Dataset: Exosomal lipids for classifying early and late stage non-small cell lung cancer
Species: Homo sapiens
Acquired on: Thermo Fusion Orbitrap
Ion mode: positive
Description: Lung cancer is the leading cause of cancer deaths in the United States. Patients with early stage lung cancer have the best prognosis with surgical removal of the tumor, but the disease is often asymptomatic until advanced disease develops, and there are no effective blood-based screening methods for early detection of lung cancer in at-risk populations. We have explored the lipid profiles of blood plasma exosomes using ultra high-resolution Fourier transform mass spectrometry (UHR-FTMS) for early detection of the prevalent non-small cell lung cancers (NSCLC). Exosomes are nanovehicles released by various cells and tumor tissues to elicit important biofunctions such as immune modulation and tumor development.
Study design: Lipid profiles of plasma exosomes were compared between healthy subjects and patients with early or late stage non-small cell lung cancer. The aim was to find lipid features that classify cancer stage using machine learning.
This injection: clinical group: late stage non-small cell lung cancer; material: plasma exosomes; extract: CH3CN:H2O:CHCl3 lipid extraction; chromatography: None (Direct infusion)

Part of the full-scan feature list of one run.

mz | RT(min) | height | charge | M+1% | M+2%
424.363 | 0.70 | 6.5e4 | - | - | -
513.419 | 0.79 | 6.1e4 | - | - | -
646.583 | 0.96 | 6.3e4 | - | - | -
904.745 | 0.96 | 5.2e4 | - | - | -
423.275 | 0.96 | 5.2e4 | - | - | -
690.619 | 0.96 | 5.0e4 | - | - | -
807.573 | 1.05 | 6.4e4 | - | - | -
239.162 | 1.05 | 6.3e4 | - | - | -
1196.825 | 1.05 | 6.1e4 | - | - | -
611.184 | 1.05 | 5.9e4 | - | - | -
686.200 | 1.05 | 5.6e4 | - | - | -
737.546 | 1.05 | 5.4e4 | - | - | -
670.444 | 1.05 | 5.0e4 | - | - | -
503.320 | 1.05 | 4.7e4 | - | - | -
811.604 | 1.05 | 4.7e4 | - | - | -
739.650 | 1.14 | 4.2e4 | - | - | -
704.578 | 1.14 | 4.0e4 | - | - | -
559.517 | 1.23 | 5.2e4 | - | - | -
878.729 | 1.32 | 6.1e4 | - | - | -
262.188 | 1.41 | 4.3e4 | - | - | -
504.858 | 1.50 | 6.2e4 | - | - | -
356.069 | 1.50 | 3.9e4 | - | - | -
540.889 | 1.59 | 6.3e4 | - | - | -
436.870 | 1.59 | 5.6e4 | - | - | -
492.884 | 1.59 | 5.3e4 | - | - | -
628.859 | 1.68 | 6.0e4 | - | - | -
422.882 | 1.68 | 5.9e4 | - | - | -
708.820 | 1.68 | 5.0e4 | - | - | -
194.147 | 1.68 | 4.9e4 | - | - | -
424.897 | 1.68 | 3.9e4 | - | - | -
310.201 | 1.77 | 5.2e4 | - | - | -
867.684 | 1.77 | 4.2e4 | - | - | -
718.619 | 1.86 | 6.2e4 | - | - | -
1216.751 | 1.86 | 6.1e4 | - | - | -
759.663 | 1.86 | 5.0e4 | - | - | -
485.303 | 1.86 | 4.9e4 | - | - | -
527.435 | 1.95 | 6.0e4 | - | - | -
728.632 | 2.22 | 6.7e4 | - | - | -
920.718 | 2.22 | 6.5e4 | - | - | -
217.107 | 2.22 | 6.5e4 | - | - | -
850.728 | 2.31 | 6.5e4 | - | - | -
869.700 | 2.31 | 6.3e4 | - | - | -
438.379 | 2.31 | 5.8e4 | - | - | -
406.953 | 2.58 | 5.6e4 | - | - | -
216.923 | 2.67 | 5.8e4 | - | - | -
672.577 | 2.76 | 5.6e4 | - | - | -
447.117 | 2.85 | 5.0e4 | - | - | -
211.096 | 3.03 | 6.5e4 | - | - | -
268.191 | 3.03 | 5.6e4 | - | - | -
807.573 | 3.21 | 5.9e4 | - | - | -
205.092 | 3.58 | 2.2e3 | - | - | -
205.101 | 3.58 | 2.0e3 | - | - | -
215.073 | 3.58 | 1.6e3 | - | - | -
694.832 | 4.06 | 4.8e4 | - | - | -
682.806 | 4.06 | 4.1e4 | - | - | -
503.320 | 4.06 | 3.7e4 | - | - | -
555.354 | 4.06 | 3.3e4 | - | - | -
413.266 | 4.15 | 6.4e4 | - | - | -
688.521 | 4.15 | 5.5e4 | - | - | -
587.549 | 4.15 | 5.4e4 | - | - | -
296.295 | 4.15 | 5.2e4 | - | - | -
372.105 | 4.15 | 4.2e4 | - | - | -
239.162 | 4.15 | 4.2e4 | - | - | -
686.200 | 4.15 | 3.9e4 | - | - | -
600.885 | 4.15 | 3.5e4 | - | - | -
204.093 | 4.15 | 3.2e4 | - | - | -
467.301 | 4.24 | 5.2e4 | - | - | -
550.217 | 4.24 | 4.5e4 | - | - | -
406.953 | 4.24 | 4.2e4 | - | - | -
531.408 | 4.24 | 4.1e4 | - | - | -
353.209 | 4.24 | 4.0e4 | - | - | -
420.319 | 4.24 | 3.7e4 | - | - | -
739.650 | 4.24 | 3.6e4 | - | - | -
200.201 | 4.24 | 3.5e4 | - | - | -
188.128 | 4.33 | 6.4e4 | - | - | -
299.314 | 4.33 | 6.4e4 | - | - | -
386.238 | 4.33 | 4.1e4 | - | - | -
448.350 | 4.33 | 3.7e4 | - | - | -
204.084 | 4.33 | 3.4e4 | - | - | -
373.098 | 4.42 | 6.5e4 | - | - | -
853.726 | 4.42 | 5.7e4 | - | - | -
835.757 | 4.42 | 4.8e4 | - | - | -
583.879 | 4.42 | 4.8e4 | - | - | -
855.741 | 4.42 | 4.8e4 | - | - | -
651.866 | 4.42 | 4.8e4 | - | - | -
365.105 | 4.42 | 4.6e4 | - | - | -
1041.684 | 4.42 | 4.3e4 | - | - | -
464.911 | 4.42 | 4.2e4 | - | - | -
709.136 | 4.42 | 4.1e4 | - | - | -
313.971 | 4.42 | 3.9e4 | - | - | -
834.601 | 4.42 | 3.9e4 | - | - | -
465.218 | 4.42 | 3.6e4 | - | - | -
356.069 | 4.42 | 3.4e4 | - | - | -
567.892 | 4.51 | 5.7e4 | - | - | -
626.844 | 4.51 | 5.2e4 | - | - | -
788.608 | 4.51 | 5.2e4 | - | - | -
676.864 | 4.51 | 5.0e4 | - | - | -
828.810 | 4.51 | 5.0e4 | - | - | -
746.890 | 4.51 | 4.5e4 | - | - | -
594.601 | 4.51 | 4.1e4 | - | - | -
